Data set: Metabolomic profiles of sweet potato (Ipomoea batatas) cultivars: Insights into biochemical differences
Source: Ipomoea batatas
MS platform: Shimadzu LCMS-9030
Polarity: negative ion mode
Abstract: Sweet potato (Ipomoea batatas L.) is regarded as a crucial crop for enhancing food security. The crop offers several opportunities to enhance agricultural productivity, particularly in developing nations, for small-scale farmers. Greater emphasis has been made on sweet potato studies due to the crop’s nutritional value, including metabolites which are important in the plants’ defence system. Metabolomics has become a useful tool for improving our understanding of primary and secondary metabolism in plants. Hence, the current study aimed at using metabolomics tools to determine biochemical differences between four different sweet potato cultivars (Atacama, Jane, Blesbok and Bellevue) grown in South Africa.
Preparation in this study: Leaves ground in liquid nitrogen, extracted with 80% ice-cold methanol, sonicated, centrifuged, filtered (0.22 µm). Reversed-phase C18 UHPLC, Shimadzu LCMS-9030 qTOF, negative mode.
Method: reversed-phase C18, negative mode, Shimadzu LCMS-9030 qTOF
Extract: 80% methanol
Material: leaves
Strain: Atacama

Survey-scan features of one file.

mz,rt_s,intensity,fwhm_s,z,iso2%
547.185,260,1.1e3,3,-,-
689.246,260,1.1e3,8,-,-
491.285,260,1.1e3,5,-,-
566.241,260,1.0e3,5,-,-
621.220,260,2.1e3,5,-,-
648.220,260,1.5e3,4,-,-
711.268,260,2.7e3,4,-,-
490.281,261,2.6e3,4,-,-
899.206,261,1.5e3,10,1,-
381.160,261,1.5e3,5,-,-
675.270,261,1.4e3,6,-,-
737.281,261,1.3e3,4,-,-
571.223,261,1.9e3,4,-,-
661.254,261,1.4e3,17,-,-
710.348,261,1.3e3,5,-,-
683.275,261,1.0e3,6,-,-
531.283,261,9.8e2,10,-,-
673.289,261,3.8e3,3,1,-
567.257,261,2.4e3,4,1,37
383.139,261,1.8e3,5,-,-
669.279,261,1.6e3,6,-,-
707.331,261,1.0e3,7,-,-
565.237,261,2.4e3,5,-,-
781.272,261,1.6e3,4,1,-
712.270,261,1.1e3,4,-,-
434.212,261,1.0e3,4,-,-
457.176,262,2.0e3,5,1,-
637.219,262,1.1e3,6,-,-
492.229,262,2.2e3,5,-,-
667.288,262,1.7e3,8,-,-
762.299,262,1.3e3,5,-,-
727.263,262,1.1e3,5,-,-
679.161,262,1.0e3,3,-,-
981.248,262,9.8e2,3,-,-
796.129,262,1.0e3,5,-,-
959.268,262,3.1e3,3,1,32
619.278,262,1.5e3,11,-,-
409.190,262,1.3e3,6,-,-
468.192,262,1.0e3,3,-,-
424.439,263,1.6e3,7,-,-
